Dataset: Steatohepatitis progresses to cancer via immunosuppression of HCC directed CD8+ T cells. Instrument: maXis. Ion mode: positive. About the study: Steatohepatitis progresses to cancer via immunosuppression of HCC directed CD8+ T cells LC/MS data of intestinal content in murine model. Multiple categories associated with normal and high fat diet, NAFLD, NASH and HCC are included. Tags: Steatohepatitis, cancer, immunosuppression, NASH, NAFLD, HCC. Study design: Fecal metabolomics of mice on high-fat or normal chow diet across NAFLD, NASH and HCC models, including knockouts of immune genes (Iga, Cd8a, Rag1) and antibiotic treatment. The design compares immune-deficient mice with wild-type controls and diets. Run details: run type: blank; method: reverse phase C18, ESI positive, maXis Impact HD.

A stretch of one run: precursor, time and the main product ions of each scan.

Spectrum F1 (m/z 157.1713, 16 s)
strong (>30%): 157.1699
medium (5-30%): 140.1415 132.9594 142.9867 113.9673 135.0006 140.0006 106.9931 111.9679 133.9791 152.0165 98.9764
weak (<5%): 112.9880 111.9840 152.9668

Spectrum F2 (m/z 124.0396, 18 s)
strong (>30%): 124.0409
weak (<5%): 80.0491 84.9580

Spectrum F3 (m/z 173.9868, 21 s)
strong (>30%): 173.9866 150.9731
medium (5-30%): 132.9595 155.9776 127.0826 75.0255 134.9902 155.0899 97.0668 133.9797 87.0454 126.9903 133.9280 90.9466 147.0330
weak (<5%): 146.0311

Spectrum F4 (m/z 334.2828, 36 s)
strong (>30%): 334.2818 332.2631 203.1878 332.1808 176.0078 255.0703 277.0172 156.9779 191.1772 285.8918 143.9543 267.9388 95.0816 147.1500 287.1219 287.2310 150.1389 314.0880 220.0218 269.2308
medium (5-30%): 263.0055 297.0699 248.2483 312.1927 275.1628 197.0300 263.2192 188.0289 228.0608 172.9910

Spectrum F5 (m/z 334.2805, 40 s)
strong (>30%): 332.2576 313.2072 312.1245 315.2932 95.0788 249.1965 288.9939 326.2725 161.1369 175.1386 331.2270 180.0414 247.0161 257.9660 311.1060 156.0215 223.0921 283.1194 199.0079 245.2231 207.2120 263.1358 319.1472 265.1897 291.2692 149.1314 253.0046 148.9885 332.6797
medium (5-30%): 332.0136

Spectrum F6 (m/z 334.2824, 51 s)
strong (>30%): 334.2860 332.2685 206.1259 313.1964
medium (5-30%): 113.0963 179.9892 247.2456 174.1544 199.1458 123.1200 161.1368 329.2072 149.0207 203.9408 237.0661 239.0320 216.1317 259.0904 289.2546 147.1145 193.0639 331.2309 154.9891 317.2947 119.0816 153.0381 179.0765 180.0588 332.2315 145.1032 317.2055 149.0620 205.0276 264.0704 186.0338 269.9366

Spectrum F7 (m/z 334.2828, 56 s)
strong (>30%): 334.2810 332.2682 269.2285
medium (5-30%): 154.0591 133.0338 83.0874 167.0240 270.2308 239.0250 131.0874 161.0460 203.1405 95.0878 119.0866 153.0697 211.1721 328.8804 218.9305 277.0254 106.0764 244.9478 287.2360 329.3268 123.1169 137.0919 286.0746 331.8610 154.9887 224.0286 239.0458 311.1949 161.0970 189.1305 245.2321 282.9419 173.1291

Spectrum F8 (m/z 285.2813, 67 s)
strong (>30%): 257.2475 285.2825 258.2513
medium (5-30%): 275.2572 177.1639 78.9211 123.1227 275.9834 175.0310 130.9966 256.1509 238.2355 257.2208 276.2531 83.0483 151.1484 153.1286 175.0995 239.0237 135.1134 256.0128 223.9794 227.0983 84.0885 129.0898 277.2731 209.1949 221.2233 111.0808 187.1716

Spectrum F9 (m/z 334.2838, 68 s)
strong (>30%): 334.2815 332.2664 291.2830
medium (5-30%): 135.1252 187.0681 95.0824 131.0058 137.1345 329.1982 121.0137 332.2148 129.0987 167.0130 240.2392 245.2302 326.2578 189.1307 270.1524 243.0317 323.7691 175.1087 286.9339 317.9367 261.0246 225.0363 178.1355 331.6638 229.2129 272.2552 293.9371 269.2276 158.9976

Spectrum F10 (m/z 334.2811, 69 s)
strong (>30%): 334.2808 332.2668 311.1953
medium (5-30%): 95.0907 133.1008 269.0887 317.0174 229.0802 259.2090 294.1192 303.1809 210.9891 259.0833 169.0127 177.1621 189.0025 217.1364 263.0111 314.2250 149.0142 191.0375 331.2152 161.1326 332.1984 189.0434 286.1770 226.0420 330.2463 297.1232

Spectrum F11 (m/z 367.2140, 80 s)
strong (>30%): 339.2191 357.2340 337.2072
medium (5-30%): 321.2275 355.2232 339.1873 319.1939 229.1608 201.1153 340.2271 359.2472 237.2217 311.3029 309.0200 166.9792 311.1882 165.1639 200.1739 304.1854 321.1908 327.1639 193.0713 346.4072 240.0986 249.0992 317.2080

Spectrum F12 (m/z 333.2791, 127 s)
strong (>30%): 333.2823 331.2614
medium (5-30%): 86.0963 231.0642 189.0808 199.1494 118.0250 123.1208 168.0723 232.0925 247.0498 109.0958 263.0002 305.2649 309.1819 274.1193 231.0874 248.9654 149.0591 210.9316 234.0741 193.0029 158.0905 170.9916 199.9589
weak (<5%): 198.0414

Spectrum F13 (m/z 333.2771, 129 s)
strong (>30%): 333.2805
medium (5-30%): 276.9838 243.9685 224.0798 278.0284 331.2691 191.0016 245.9994 160.0144 200.8619 266.0942 313.2081 234.9531 280.0905 245.9664 311.1917 267.9617
weak (<5%): 83.0855

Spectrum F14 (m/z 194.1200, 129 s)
strong (>30%): 194.1217
medium (5-30%): 164.9852 135.0438 192.1285 116.9653 168.0917 136.0416 97.1027 169.9912 90.9470 170.9177 174.9929

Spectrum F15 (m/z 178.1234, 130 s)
strong (>30%): 178.1263
medium (5-30%): 119.0505 149.0168 167.0220 124.9958 150.0150 112.0248 132.0029 135.9472 153.9381 100.9901

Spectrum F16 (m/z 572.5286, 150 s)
strong (>30%): 526.5095 149.0152
medium (5-30%): 131.0048 527.0204 410.4192 247.2554 337.9665 349.9858 370.1132 337.2025 339.2232 246.9260 531.2892 540.5020 569.2124 167.0246 201.8986 357.2209 369.9179 357.2522 422.9308 330.9589 569.3618 112.9923 528.6493 431.6845 433.3238 228.8928 314.1901 335.1643 375.0500 349.0716 473.1522 441.9983 523.0678 544.9731

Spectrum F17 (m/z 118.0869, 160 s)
strong (>30%): 118.0877
medium (5-30%): 98.0205 103.9475
weak (<5%): 101.0605

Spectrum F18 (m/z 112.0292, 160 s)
strong (>30%): 112.0288
medium (5-30%): 99.0240 93.0199 90.9447 107.0212

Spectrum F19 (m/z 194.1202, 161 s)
strong (>30%): 194.1180
medium (5-30%): 135.0450 148.9732 185.0312 182.0302 149.0109 152.1000 164.9865 148.1082 173.0724 133.9678

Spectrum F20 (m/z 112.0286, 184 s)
strong (>30%): 112.0282
medium (5-30%): 99.0247 84.0155 93.0191 98.0211 79.0666 97.0294 88.9505 90.9475

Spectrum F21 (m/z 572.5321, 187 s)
strong (>30%): 526.5067 527.0048
medium (5-30%): 337.2063 389.3954 433.9367 222.9935 357.0726 288.1051 507.4990 169.0186 213.0009 339.2231 359.0963 547.0160 119.0016 227.8486 276.2189 286.2799 319.1974 535.5119 167.0233 296.3193 317.1925 132.9977 259.2551 310.9755 322.9827 370.0515 175.0917 201.0562 222.1232 287.9077 289.1066 357.2239 395.9729 547.9838

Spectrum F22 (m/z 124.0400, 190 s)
strong (>30%): 124.0402
weak (<5%): 111.1125

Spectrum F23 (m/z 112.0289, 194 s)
strong (>30%): 112.0291 93.0215
medium (5-30%): 84.0151 88.9502 91.0183 107.0232 75.0422 98.0201 90.9456

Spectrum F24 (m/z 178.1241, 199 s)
strong (>30%): 178.1248 149.0174
medium (5-30%): 107.9741 138.9916 130.9941 142.0404 91.0553 167.0250 132.0087 93.0149 119.0449 93.0020

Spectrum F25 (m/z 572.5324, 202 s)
strong (>30%): 526.5032
medium (5-30%): 149.0127 434.4572 131.0015 303.0752 339.2204 552.5198 375.0718 499.2484 527.2040 245.0993 526.1111 233.0453 288.9276 404.4873 282.1075 337.2360 438.6628 527.0114 261.9904 337.2062 355.1935 469.9282 255.0512 541.9785 198.0146 451.4888 532.4052 555.0136 559.6685 392.9366 335.1781 535.5029 491.3387 238.9599 442.4936

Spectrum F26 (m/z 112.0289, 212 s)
strong (>30%): 112.0293 93.0217
medium (5-30%): 107.0243 88.0248 88.0040 102.0242 99.0243 84.0110 93.0060 106.0198

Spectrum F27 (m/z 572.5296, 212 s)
strong (>30%): 526.5052 527.0136
medium (5-30%): 453.9556 531.5055 227.9336 337.2018 545.9554 570.5688 281.6941 391.9339 535.5183 337.1222 432.1019 494.5961 121.1056 197.0303 245.9515 149.0156 326.8054 529.0059 219.1047 498.4910 511.0245 270.0409 547.0327 339.2284 433.0920 539.2858 130.9979 188.0052 248.9702 319.1686 471.2466 111.0804 277.1519 329.2104

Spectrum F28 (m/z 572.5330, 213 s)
strong (>30%): 526.5058
medium (5-30%): 527.0023 131.0045 149.0150 167.0152 259.1132 474.4839 442.4940 475.8456 304.8939 295.1346 306.8945 199.9770 289.9599 329.2161 342.0459 382.0304 377.9708 477.2434 565.9468 285.2825 528.8936 208.0782 250.9205 540.4827
weak (<5%): 246.9186 186.0358 201.1264 491.1969 497.0498 531.5141 211.0581 243.9781 259.0301 337.2091 411.1777

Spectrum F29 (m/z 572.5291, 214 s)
strong (>30%): 526.5073
medium (5-30%): 527.0092 535.5129 131.0007 429.8138 479.5693 149.0110 309.0193 454.9411 340.9827 401.2360 538.2504 290.0765 500.0758 164.9879 540.4618 339.2122 281.0920 416.4661 188.9368 503.1807 319.2010 425.9539 433.6774 262.0343 265.1294 337.7005 247.9339 336.9722 162.0036 293.0415 305.1042 405.2182 483.2863 537.3083 228.9829

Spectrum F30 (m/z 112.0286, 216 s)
strong (>30%): 112.0288
medium (5-30%): 99.0205 93.0223 110.0576 88.0245 90.0181 100.0211 109.0217 106.0262 74.9695 100.0077

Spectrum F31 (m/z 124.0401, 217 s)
strong (>30%): 124.0403
weak (<5%): 120.9803

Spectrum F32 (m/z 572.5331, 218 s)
strong (>30%): 526.5095 527.0106 337.2041
medium (5-30%): 531.5043 451.9621 454.8063 149.0075 293.0554 526.4168 530.4638 304.0259 177.9877 220.9887 525.2589 143.0723 453.1069 535.5056 536.0026 131.0034 359.1117 508.3989 555.0928 155.0842 353.2007 445.4872 330.1801 456.0347 153.9872 294.1901 383.1793 387.3761 446.4226 458.2136 338.2130 414.1241 461.8592

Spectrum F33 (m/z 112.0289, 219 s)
strong (>30%): 112.0309 93.0210
medium (5-30%): 99.0194 97.0288 106.9590 88.9538 110.0145 93.0024

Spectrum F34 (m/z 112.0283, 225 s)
strong (>30%): 112.0289
medium (5-30%): 93.0208 101.0175 99.0201 110.0290 88.0210 106.0130 107.0113 94.8972

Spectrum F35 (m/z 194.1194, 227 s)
strong (>30%): 194.1213
medium (5-30%): 150.0710 135.0444 148.9699 157.0037 192.1277 164.9857 178.0925 89.0609 180.1097 133.9880 136.9289 157.0239 136.0493 170.9571 191.9591

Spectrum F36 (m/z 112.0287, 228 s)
strong (>30%): 112.0281
medium (5-30%): 88.0032 92.9998 84.0088 90.0117 106.0327 88.9534 107.0206

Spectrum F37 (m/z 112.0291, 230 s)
strong (>30%): 112.0288
medium (5-30%): 93.0214 99.0198 88.0206 107.0279 90.9528 109.0308
weak (<5%): 94.0234 103.0238 106.9661 84.0138

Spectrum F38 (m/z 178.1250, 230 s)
strong (>30%): 178.1284
medium (5-30%): 167.0173 119.0551 149.0145 153.0354 137.1110 120.0531

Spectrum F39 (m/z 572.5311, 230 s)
strong (>30%): 526.5106
medium (5-30%): 463.3105 547.0171 290.0437 311.1898 319.2096 527.0133 565.9742 287.9361 339.2241 482.0049 447.2113 135.0019 530.7638 187.1081 431.5211 276.2625 277.9274 414.7115 185.0375 188.0018 347.2276 411.1159 498.5099 543.5019 545.9565 337.2252 313.0042 370.8729 561.7421 290.0148 383.2078 477.2170 229.9311 250.9795 321.0252

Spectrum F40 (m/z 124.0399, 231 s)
strong (>30%): 124.0394
weak (<5%): 78.0341
